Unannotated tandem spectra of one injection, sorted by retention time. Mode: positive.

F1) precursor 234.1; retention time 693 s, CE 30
strong (>30%): 58.7 60.1 63.4 63.4 96.1 120.4 140.9 173.9 187.5 224.7

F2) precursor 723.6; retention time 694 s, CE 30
strong (>30%): 62.9 63.0 68.2 204.2 224.3 301.5 307.1 408.4 484.7 564.5

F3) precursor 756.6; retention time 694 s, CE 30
strong (>30%): 62.8 62.8 71.1 122.0 174.6 224.6 299.0 385.5 386.6 536.3

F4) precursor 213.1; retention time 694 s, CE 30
strong (>30%): 52.3 62.7 65.2 65.3 65.4 68.0 68.1 102.1 153.3 168.5

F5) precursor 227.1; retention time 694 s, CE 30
strong (>30%): 54.5 55.7 58.8 60.4 63.5 68.7 72.7 74.9 224.9 224.9

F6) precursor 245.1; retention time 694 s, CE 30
strong (>30%): 57.3 65.5 71.1 74.0 83.6 86.8 87.2 90.8 223.9
medium (5-30%): 77.3

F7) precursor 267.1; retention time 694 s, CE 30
strong (>30%): 62.8 65.4 68.2 70.9 73.9 109.9 138.9 209.3 220.8 225.6

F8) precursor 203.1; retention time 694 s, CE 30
strong (>30%): 62.9 65.4 67.2 68.1 68.2 70.9 71.2 92.1 106.7 162.0

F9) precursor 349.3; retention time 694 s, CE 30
strong (>30%): 61.1 68.7 90.3 142.8 203.9 218.1 222.6 222.6 301.5 343.9

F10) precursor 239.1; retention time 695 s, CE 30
strong (>30%): 62.8 62.9 65.3 71.1 74.0 74.1 80.7 87.4 100.8 144.8

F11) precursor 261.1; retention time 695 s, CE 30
strong (>30%): 221.3
medium (5-30%): 62.9 68.1 68.1 80.9 81.7 102.4 149.8 252.7 255.0

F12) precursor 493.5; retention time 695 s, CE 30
strong (>30%): 68.1 77.3 155.8 186.6 187.3 222.4 222.4 225.3 301.5 380.3

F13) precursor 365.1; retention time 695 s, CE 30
strong (>30%): 221.8 301.5
medium (5-30%): 56.6 65.5 68.0 74.1 156.9 168.0 222.0 259.7

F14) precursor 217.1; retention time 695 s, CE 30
strong (>30%): 60.6 68.2 68.2 68.2 71.1 92.8 92.9 132.3 153.1 206.6

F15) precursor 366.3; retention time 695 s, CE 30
strong (>30%): 221.7
medium (5-30%): 51.8 68.2 71.0 71.1 112.0 171.1 176.4 202.2 301.5

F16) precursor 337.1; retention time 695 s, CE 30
strong (>30%): 57.2 65.4 68.1 70.9 74.1 173.8 202.7 224.3 272.0 299.6

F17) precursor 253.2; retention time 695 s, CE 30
strong (>30%): 58.7 63.5 66.0 68.7 74.6 81.4 102.1 152.6 162.5 224.2

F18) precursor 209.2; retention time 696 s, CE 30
strong (>30%): 54.8 56.1 60.7 65.1 70.7 105.1 190.6 208.9

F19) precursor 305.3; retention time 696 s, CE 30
strong (>30%): 65.5 68.6 68.7 70.4 74.6 114.1 174.6 223.2 223.3 255.2

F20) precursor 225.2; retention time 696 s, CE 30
strong (>30%): 60.4 62.7 62.8 107.4 163.6

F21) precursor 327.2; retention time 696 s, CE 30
strong (>30%): 221.1 301.5
medium (5-30%): 50.8 68.3 79.4 92.9 221.1 264.1 267.4 284.0

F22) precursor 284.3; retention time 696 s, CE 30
strong (>30%): 61.0 63.5 223.6
medium (5-30%): 55.2 63.4 63.4 68.7 72.8 138.9 154.9

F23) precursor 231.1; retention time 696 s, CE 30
strong (>30%): 222.7
medium (5-30%): 53.7 65.5 71.0 86.6 100.3 115.3 146.3 220.0 222.7

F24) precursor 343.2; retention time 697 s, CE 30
strong (>30%): 70.3 71.3 77.9 93.0 106.3 115.3 135.7 167.4 223.1 225.7

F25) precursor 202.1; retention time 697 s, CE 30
strong (>30%): 54.6 60.9 62.9 66.9 77.2 89.0 104.8 111.5 182.2 186.2

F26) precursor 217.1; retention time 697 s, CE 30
strong (>30%): 55.3 57.9 62.8 65.3 77.3 90.5 91.5 92.6 102.1 209.7

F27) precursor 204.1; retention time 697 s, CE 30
strong (>30%): 63.4 65.2 68.6 68.7 76.0 82.3 91.0 102.1 108.8 140.7

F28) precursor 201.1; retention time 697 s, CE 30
strong (>30%): 62.8 74.1 77.3 94.3 105.5 108.9 115.4 133.7

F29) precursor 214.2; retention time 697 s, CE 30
strong (>30%): 63.0 63.5 64.7 65.4 65.5 71.1 74.1 107.5 129.4 145.7

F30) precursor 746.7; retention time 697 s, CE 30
strong (>30%): 62.8 68.0 77.2 126.1 141.2 163.9 207.2 301.5 301.5 729.8

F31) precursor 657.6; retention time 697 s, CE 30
strong (>30%): 64.1 68.7 81.1 245.2 301.5 357.1 408.8 460.5 591.5 643.5

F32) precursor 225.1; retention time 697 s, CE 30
strong (>30%): 66.9 71.2 97.5 108.6 157.3 171.6 196.2 209.8 221.1 221.1

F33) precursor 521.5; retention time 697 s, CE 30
strong (>30%): 63.0 65.5 68.1 77.3 91.1 102.2 102.2 222.8 241.8 301.5

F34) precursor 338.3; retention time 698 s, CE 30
strong (>30%): 65.4 65.4 68.1 71.0 95.5 155.8 223.3 223.3 242.5 301.5

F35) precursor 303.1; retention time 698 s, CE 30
strong (>30%): 221.6
medium (5-30%): 57.2 63.0 67.4 71.0 98.9 102.4 114.2 170.4 194.6

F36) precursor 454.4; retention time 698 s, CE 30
strong (>30%): 221.6 301.5
medium (5-30%): 63.5 66.3 68.7 68.8 121.0 221.6 322.3 356.6

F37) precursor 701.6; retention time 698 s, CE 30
strong (>30%): 65.5 68.2 68.3 202.1 202.1 223.0 223.0 240.6 301.5 691.8

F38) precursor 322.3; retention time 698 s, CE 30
strong (>30%): 68.2 74.1 77.1 80.8 84.5 84.5 112.5 138.3 139.3 223.9

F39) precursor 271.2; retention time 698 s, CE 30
strong (>30%): 63.4 68.0 71.9 74.0 74.0 74.2 88.4 138.0 224.9 231.8

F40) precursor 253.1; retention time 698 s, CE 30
strong (>30%): 62.9 62.9 68.1 68.1 68.1 68.2 77.3 91.2 156.9 225.4

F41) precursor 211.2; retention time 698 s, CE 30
strong (>30%): 54.9 62.2 65.4 66.0 68.1 77.3 77.3 109.3 133.8 181.7

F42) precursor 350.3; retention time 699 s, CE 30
strong (>30%): 68.1 74.0 74.0 74.0 88.4 112.4 224.9 225.0 296.6 346.2

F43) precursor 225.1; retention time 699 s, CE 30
strong (>30%): 220.8 220.8
medium (5-30%): 55.8 58.2 58.9 61.2 91.2 113.0 127.9 161.1

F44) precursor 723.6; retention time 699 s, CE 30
strong (>30%): 222.0 301.5
medium (5-30%): 68.2 68.2 68.3 71.1 127.8 311.1 513.9 562.4

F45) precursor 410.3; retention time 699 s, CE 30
strong (>30%): 65.3 65.3 88.1 112.0 121.4 124.9 221.1 224.7 305.2 323.2

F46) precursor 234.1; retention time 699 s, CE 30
strong (>30%): 55.5 65.0 68.1 86.8 102.3 153.6 208.8 214.9 222.0 222.0

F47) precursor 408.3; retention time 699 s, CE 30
strong (>30%): 221.6
medium (5-30%): 60.1 62.9 63.8 73.6 135.7 301.5 301.5 311.4 363.7

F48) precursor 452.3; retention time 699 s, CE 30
strong (>30%): 63.5 221.6 221.6 270.2 301.5
medium (5-30%): 55.5 68.9 141.9 256.5 359.2

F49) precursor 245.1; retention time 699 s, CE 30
strong (>30%): 65.4 68.0 77.3 77.4 84.5 88.5 92.8 102.7 105.2 226.6

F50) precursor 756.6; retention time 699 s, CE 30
strong (>30%): 68.2 71.0 80.7 224.6 224.6 301.5 578.2 596.1 705.9 745.3

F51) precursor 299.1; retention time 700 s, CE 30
strong (>30%): 57.1 60.4 67.9 68.1 80.7 88.4 102.2 225.3 255.6 269.1

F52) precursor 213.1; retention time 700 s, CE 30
strong (>30%): 56.6 58.7 63.3 74.9 85.1 108.4 118.0 124.0 161.0 197.6

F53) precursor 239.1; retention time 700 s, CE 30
strong (>30%): 50.7 68.1 77.3 77.3 84.1 91.7 94.2 131.6 197.9 223.9

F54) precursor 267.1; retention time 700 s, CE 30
strong (>30%): 56.0 68.0 68.2 83.7 84.1 102.1 110.9 151.4 153.4 225.6

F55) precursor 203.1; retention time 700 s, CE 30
strong (>30%): 65.3 65.4 73.9 74.0 77.4 87.1 113.8 115.0 162.0 176.6

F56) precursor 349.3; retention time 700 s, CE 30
strong (>30%): 66.0 68.6 74.4 81.5 85.2 181.5 222.6 222.6 298.3 326.4

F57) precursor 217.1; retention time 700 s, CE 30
strong (>30%): 62.9 68.2 68.2 70.9 71.0 84.5 126.6 134.1 171.0 192.9

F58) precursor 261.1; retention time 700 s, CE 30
strong (>30%): 65.4 65.7 73.8 84.5 98.2 141.4 196.3 223.8 223.8 239.4

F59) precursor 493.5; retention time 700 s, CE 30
strong (>30%): 221.8 301.5
medium (5-30%): 58.1 62.8 62.9 95.4 148.0 170.6 194.5 399.4

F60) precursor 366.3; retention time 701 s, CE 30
strong (>30%): 221.7 301.5
medium (5-30%): 58.6 63.0 68.2 71.8 92.8 138.6 152.6 230.8

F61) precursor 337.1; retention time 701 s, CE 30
strong (>30%): 61.9 62.8 84.4 87.0 89.5 92.7 94.7 115.0 224.3 306.2

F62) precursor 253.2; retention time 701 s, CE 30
strong (>30%): 56.3 59.6 63.5 65.9 66.0 72.4 73.2 213.0 224.2 224.2

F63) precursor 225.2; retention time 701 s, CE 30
strong (>30%): 221.4 221.4
medium (5-30%): 63.0 63.0 65.6 65.6 68.3 71.0 86.9 154.0

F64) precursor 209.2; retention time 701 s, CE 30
strong (>30%): 62.8 65.3 68.0 77.2 88.3 88.4 103.4 117.6 140.9 154.3

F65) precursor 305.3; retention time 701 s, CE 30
strong (>30%): 88.4 301.5
medium (5-30%): 51.5 60.3 62.8 62.9 72.5 84.5 133.4 240.9

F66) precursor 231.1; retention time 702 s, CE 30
strong (>30%): 62.9 63.0 65.4 82.2 92.8 111.3 113.2 137.5 163.4 222.9

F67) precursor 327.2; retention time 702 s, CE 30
strong (>30%): 65.4 221.1 221.1 301.5
medium (5-30%): 56.4 65.5 76.7 93.6 104.8 197.0

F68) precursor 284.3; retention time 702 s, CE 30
strong (>30%): 63.4 66.0 66.5 68.8 120.7 150.2 160.5 188.7 210.6 223.6

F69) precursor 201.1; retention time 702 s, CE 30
strong (>30%): 62.9 63.0 65.5 65.5 65.5 68.2 68.2 84.6 88.5 98.8

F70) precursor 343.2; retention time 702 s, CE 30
strong (>30%): 68.1 72.7 74.1 77.3 86.0 129.4 160.2 165.9 225.6 225.7

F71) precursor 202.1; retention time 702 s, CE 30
strong (>30%): 52.4 57.5 66.1 68.1 77.3 86.6 103.4 115.6 180.2 182.6

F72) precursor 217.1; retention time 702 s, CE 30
strong (>30%): 51.4 64.7 67.3 68.0 68.0 71.0 73.9 77.2 95.2 208.5

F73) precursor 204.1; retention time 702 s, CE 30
strong (>30%): 50.2 63.4 66.0 74.1 78.0 85.1 103.3 132.8 149.5 190.8

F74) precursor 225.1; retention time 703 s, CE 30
strong (>30%): 220.9 220.9
medium (5-30%): 63.0 68.6 71.2 74.2 77.5 95.4 145.8 187.7

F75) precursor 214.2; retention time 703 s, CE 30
strong (>30%): 59.0 66.9 71.0 82.5 89.5 112.4 115.8 125.3 166.4 188.6

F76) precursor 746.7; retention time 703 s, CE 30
strong (>30%): 222.4 301.5
medium (5-30%): 66.7 68.0 79.9 132.4 188.3 301.5 329.9 610.1

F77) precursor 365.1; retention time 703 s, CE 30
strong (>30%): 58.7 73.8 96.6 129.3 134.7 174.6 222.4 222.4 278.1 301.5

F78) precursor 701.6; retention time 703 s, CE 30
strong (>30%): 68.4 136.5 221.1 221.2 228.9 301.5 370.0
medium (5-30%): 65.6 91.2 134.0

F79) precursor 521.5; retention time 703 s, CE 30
strong (>30%): 62.9 68.2 74.1 77.4 77.4 120.5 199.7 224.9 236.6 419.3

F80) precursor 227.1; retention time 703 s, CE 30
strong (>30%): 57.8 61.2 62.9 65.3 68.1 68.2 68.2 98.0 134.6 141.1

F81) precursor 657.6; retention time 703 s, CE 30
strong (>30%): 221.5
medium (5-30%): 68.1 74.0 84.6 153.8 234.8 301.5 476.5 513.4 521.5

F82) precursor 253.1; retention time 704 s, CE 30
strong (>30%): 56.3 60.6 63.0 68.1 74.0 80.1 142.4 223.0 223.0
medium (5-30%): 64.1

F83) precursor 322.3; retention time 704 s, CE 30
strong (>30%): 65.4 68.0 74.0 75.3 123.1 205.2 223.9 227.1 293.0 301.5

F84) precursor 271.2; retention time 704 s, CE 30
strong (>30%): 61.4 68.1 85.7 112.3 129.0 168.7 224.9 224.9 241.8 244.1

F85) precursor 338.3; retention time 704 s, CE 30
strong (>30%): 63.4 66.0 66.8 222.8 301.5
medium (5-30%): 66.0 86.7 127.9 198.7 247.9

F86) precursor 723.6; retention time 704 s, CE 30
strong (>30%): 61.0 65.5 77.3 112.2 167.7 225.4 302.2 415.9 416.2 419.4

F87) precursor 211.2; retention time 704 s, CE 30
strong (>30%): 62.7 62.9 65.5 68.2 68.2 71.1 71.1 84.6 97.4 122.8

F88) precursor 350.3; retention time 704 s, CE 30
strong (>30%): 73.8 224.9 301.5 301.5
medium (5-30%): 62.8 65.5 68.1 69.1 85.5 88.4

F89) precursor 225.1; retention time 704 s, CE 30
strong (>30%): 220.8
medium (5-30%): 62.9 62.9 65.6 68.2 71.1 140.3 141.9 165.9 225.2

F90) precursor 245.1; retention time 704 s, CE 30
strong (>30%): 222.0
medium (5-30%): 60.6 65.5 68.2 78.4 79.7 80.9 163.0 201.9 211.2

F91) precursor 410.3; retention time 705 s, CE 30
strong (>30%): 63.0 68.2 88.5 108.1 119.0 221.6 221.6 262.3 301.5 307.2

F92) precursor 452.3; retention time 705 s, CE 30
strong (>30%): 65.2 68.1 70.8 74.0 74.0 80.8 88.5 155.9 224.7 254.8

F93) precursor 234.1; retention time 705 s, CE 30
strong (>30%): 50.3 61.4 65.3 68.1 77.2 86.0 116.6 131.6 132.2 225.4

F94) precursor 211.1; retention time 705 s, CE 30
strong (>30%): 53.8 70.0 71.6 77.8 85.1 85.4 101.1 120.7 132.1 199.4

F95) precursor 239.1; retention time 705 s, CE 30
strong (>30%): 53.5 58.4 60.5 62.9 63.0 65.4 65.5 70.8 77.3 115.2

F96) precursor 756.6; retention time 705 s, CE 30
strong (>30%): 62.8 62.9 63.1 63.2 174.9 224.6 224.6 266.2 371.1 474.9

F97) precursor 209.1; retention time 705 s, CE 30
strong (>30%): 60.4 64.8 65.6 67.8 81.8 90.3 95.0 106.0 141.8 196.1

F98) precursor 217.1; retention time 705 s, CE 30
strong (>30%): 56.1 56.6 57.9 60.2 60.7 65.1 65.4 67.8 78.5 138.3

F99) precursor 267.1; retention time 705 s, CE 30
strong (>30%): 51.7 61.2 62.5 64.9 67.8 70.6 87.1 111.7 117.5 225.6

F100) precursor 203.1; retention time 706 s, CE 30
strong (>30%): 62.5 65.1 67.8 70.7 73.6 73.7 73.8 97.5 162.4 183.2

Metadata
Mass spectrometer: Thermo Q Exactive HF-X Orbitrap
Method: reversed phase C30, polarity switching
Run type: pooled QC
This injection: material: Blood (plasma); sample source: Plasma VLDL Fraction; chromatography: Reversed phase; Thermo Accucore C30 (150 x 2.1 mm, 2.6 µm); sec fraction: QC Pool
Dataset: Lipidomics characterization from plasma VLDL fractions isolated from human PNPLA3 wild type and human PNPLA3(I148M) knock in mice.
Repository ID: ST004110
